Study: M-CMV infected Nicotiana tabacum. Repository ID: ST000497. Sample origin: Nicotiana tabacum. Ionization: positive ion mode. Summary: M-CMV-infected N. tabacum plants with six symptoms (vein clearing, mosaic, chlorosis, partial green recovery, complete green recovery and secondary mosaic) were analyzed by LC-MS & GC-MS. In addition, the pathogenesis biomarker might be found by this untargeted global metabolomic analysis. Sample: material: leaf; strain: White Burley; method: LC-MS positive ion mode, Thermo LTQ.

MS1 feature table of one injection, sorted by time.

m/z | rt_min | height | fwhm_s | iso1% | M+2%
826.8 | 5.81 | 2.2e4 | 4 | - | -
567.4 | 5.81 | 1.8e4 | 6 | - | -
341.5 | 5.81 | 1.6e4 | 4 | - | -
665.5 | 5.81 | 1.5e4 | 4 | - | -
782.6 | 5.81 | 1.5e4 | 7 | - | -
217.1 | 5.81 | 1.5e4 | 10 | - | -
592.2 | 5.81 | 1.4e4 | 3 | - | -
758.3 | 5.81 | 1.3e4 | 6 | 64 | -
820.7 | 5.81 | 1.2e4 | 7 | - | -
516.3 | 5.81 | 1.2e4 | 5 | - | -
407.7 | 5.81 | 1.1e4 | 3 | - | -
955.0 | 5.81 | 1.1e4 | 4 | - | -
498.7 | 5.81 | 1.0e4 | 3 | - | -
565.6 | 5.81 | 9.9e3 | 6 | - | -
385.5 | 5.81 | 9.5e3 | 3 | - | -
159.0 | 5.81 | 4.3e4 | 6 | - | -
585.5 | 5.81 | 2.7e4 | 4 | 51 | -
567.6 | 5.81 | 2.0e4 | 6 | - | -
599.8 | 5.81 | 1.9e4 | 2 | - | -
593.3 | 5.81 | 1.5e4 | 4 | - | -
933.8 | 5.81 | 1.3e4 | 7 | - | -
856.7 | 5.81 | 1.2e4 | 4 | - | -
714.6 | 5.81 | 1.1e4 | 5 | - | -
579.1 | 5.81 | 1.1e4 | 3 | - | -
921.5 | 5.81 | 9.7e3 | 7 | - | -
625.7 | 5.81 | 9.4e3 | 4 | - | -
999.7 | 5.81 | 9.1e3 | 14 | - | -
629.1 | 5.81 | 9.0e3 | 5 | - | -
289.3 | 5.81 | 8.7e3 | 3 | - | -
379.4 | 5.82 | 3.2e4 | 4 | - | -
340.5 | 5.82 | 2.9e4 | 3 | - | -
597.7 | 5.82 | 2.8e4 | 3 | - | -
866.0 | 5.82 | 2.3e4 | 3 | - | -
584.6 | 5.82 | 2.3e4 | 3 | - | -
295.1 | 5.82 | 2.2e4 | 11 | - | -
160.4 | 5.82 | 2.1e4 | 5 | - | -
122.2 | 5.82 | 2.1e4 | 4 | - | -
598.7 | 5.82 | 1.9e4 | 6 | - | -
918.0 | 5.82 | 1.5e4 | 3 | 65 | -
748.9 | 5.82 | 1.5e4 | 5 | - | -
